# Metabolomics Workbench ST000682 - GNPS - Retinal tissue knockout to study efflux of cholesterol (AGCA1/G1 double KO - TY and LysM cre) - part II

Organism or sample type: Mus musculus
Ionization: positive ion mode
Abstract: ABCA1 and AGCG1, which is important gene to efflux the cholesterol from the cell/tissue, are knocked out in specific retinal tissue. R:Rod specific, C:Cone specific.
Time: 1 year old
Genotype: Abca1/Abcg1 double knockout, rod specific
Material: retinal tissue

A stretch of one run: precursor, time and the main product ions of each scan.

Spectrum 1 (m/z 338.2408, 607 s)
55.0610 3
59.0621 100
59.0824 3
60.0646 15
60.0825 27
101.0598 3
135.1125 3

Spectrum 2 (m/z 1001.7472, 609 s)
573.4904 3
575.5010 6
599.5015 3
601.5184 7
623.5053 1
673.5184 2
717.4829 1
855.7440 2
872.7694 16
929.7551 1
946.7866 19
1001.7572 100

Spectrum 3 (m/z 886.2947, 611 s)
578.8162 7
579.8203 7
580.8273 8
581.8345 39
582.8363 4
610.8760 4
611.8757 4
612.8828 4
613.8930 21
877.7272 87
880.2593 4
880.7420 7
883.2790 29
886.2973 100

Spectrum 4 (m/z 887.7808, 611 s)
579.8232 5
580.8318 10
581.8332 100
582.8372 13
583.8348 3
610.8759 3
612.8856 5
613.8861 53
614.8942 7
877.7228 91
880.7347 5
883.2810 30
887.7772 37

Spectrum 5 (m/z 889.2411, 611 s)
580.8220 4
581.8340 41
582.8396 11
583.8383 7
612.8831 4
613.8887 19
614.8895 5
615.8953 3
877.7288 48
880.7278 4
883.2810 13
886.2970 100
887.2906 3
889.2414 81

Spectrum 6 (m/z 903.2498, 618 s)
523.4669 17
549.4869 63
551.5023 36
577.5148 17
597.8619 14
598.8666 26
613.8927 6
614.8926 14
822.7546 100
903.2421 3

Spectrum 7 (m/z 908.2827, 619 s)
597.8639 5
598.8660 11
614.8976 6
822.7516 9
903.3251 31
903.7418 100
908.2826 43

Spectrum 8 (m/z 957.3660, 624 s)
59.0628 6
577.5215 1
629.5526 1
924.3135 23
933.7996 1
950.8167 12
951.3309 1
957.3677 100

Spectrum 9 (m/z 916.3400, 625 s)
610.8736 10
611.8785 68
612.8850 64
613.8917 32
614.8936 5
905.7592 22
913.4218 3
916.3389 100

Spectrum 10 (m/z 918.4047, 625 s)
611.8826 11
612.8867 45
613.8915 100
614.8989 30
615.8952 4
915.4271 4
916.3422 7

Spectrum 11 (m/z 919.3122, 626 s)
612.8859 11
613.8909 100
614.8945 94
615.9014 9

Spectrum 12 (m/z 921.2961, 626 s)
612.8851 2
613.8930 19
614.8965 36
615.8986 8
616.8998 6
918.3521 1
919.3492 16
921.2978 100

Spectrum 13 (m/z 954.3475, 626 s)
921.2994 100
936.2643 16
941.8400 15
954.3529 13

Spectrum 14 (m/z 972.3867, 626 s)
921.2975 100
936.2625 16
941.8364 11
954.3535 21
954.8173 3

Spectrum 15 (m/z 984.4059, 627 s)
921.3004 100
936.2694 17
941.8329 13
954.3568 21
954.8313 3
972.7578 17
984.4097 10

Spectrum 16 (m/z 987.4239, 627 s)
88.1129 5
921.2999 100
929.7590 25
936.2745 15
941.8246 12
954.3508 25
954.8343 8
972.7570 23
984.2627 10
984.4086 25
984.8042 14
984.8491 8
984.9164 4
987.4263 62

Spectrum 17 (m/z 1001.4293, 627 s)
905.7632 12
921.3029 82
929.7605 54
936.2617 16
941.8266 10
954.3604 12
972.7450 18
984.2729 12
984.4052 12
984.8102 17
987.4256 94
987.7252 100
987.8770 9
1001.4373 8

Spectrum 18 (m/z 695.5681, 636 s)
327.2264 3
369.3518 100
580.5374 57
690.6170 20
695.5645 64

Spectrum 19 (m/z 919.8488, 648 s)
59.0627 3
846.6793 12
858.7119 8
876.7122 5
883.7731 100
893.8206 37
919.8484 48

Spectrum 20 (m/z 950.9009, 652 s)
102.1282 4
579.5360 6
871.7773 6
887.7475 15
936.8932 42
937.8867 100
950.9049 27

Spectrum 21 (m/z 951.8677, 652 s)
102.1289 4
579.5339 7
871.7675 6
887.7436 13
936.8949 35
937.8822 100

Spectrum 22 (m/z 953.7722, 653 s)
579.5358 3
871.7715 100
887.7455 3
936.8918 12
937.8864 31
950.7354 3
950.9122 16
951.7571 4
951.9068 22
953.7756 79

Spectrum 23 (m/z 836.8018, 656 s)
184.0723 7
535.5082 3
537.5226 21
549.4902 6
551.5053 8
563.5385 97
565.5553 24
577.5222 8
591.5711 10
651.5339 100
695.5027 8
801.8334 5
819.7899 20
836.8099 92

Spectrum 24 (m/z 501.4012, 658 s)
88.1129 5
147.1153 3
161.1317 4
175.1424 4
301.1392 10
352.2433 4
369.1822 6
369.2423 7
369.2627 4
369.2894 3
369.3520 100
501.3975 22

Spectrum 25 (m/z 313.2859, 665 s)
91.0545 13
149.0216 100
205.0865 8
226.9883 3
243.2097 10
265.1357 3

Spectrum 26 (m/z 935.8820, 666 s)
369.3519 20
656.6269 4
661.5883 100
935.8756 18

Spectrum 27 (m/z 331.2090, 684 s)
149.0225 60
150.0248 6
176.9909 3
191.0675 3
206.0897 4
226.9940 12
277.2104 4
301.1640 4
309.1311 8
309.2016 10
309.2212 3
309.2446 3
314.1483 8
331.2103 100

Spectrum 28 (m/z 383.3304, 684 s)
301.1405 100
331.2100 22
383.3297 99

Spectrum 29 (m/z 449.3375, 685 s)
59.0624 71
301.1378 93
331.2117 7
383.1501 4
383.2299 4
383.3284 100
449.3394 45

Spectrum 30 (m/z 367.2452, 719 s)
88.1130 100
89.1160 37

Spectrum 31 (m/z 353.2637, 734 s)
59.0624 2
74.0978 32
75.1013 9
127.0872 2
149.0233 1
172.1135 2
204.0918 1
226.9941 1
266.1550 1
266.9875 9
268.9398 1
270.1090 2
336.2054 1
353.2642 100

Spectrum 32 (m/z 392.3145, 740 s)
71.0868 3
149.0228 100
150.0261 50
167.0333 15
168.0361 8
279.1592 4
280.1622 8

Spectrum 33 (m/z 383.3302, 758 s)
149.0224 77
157.1026 3
205.0858 11
209.0804 5
279.0989 7
279.1585 7
301.1432 19
383.3286 100

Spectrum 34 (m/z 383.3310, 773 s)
149.0225 100
205.0861 12
279.1606 8
383.3311 100
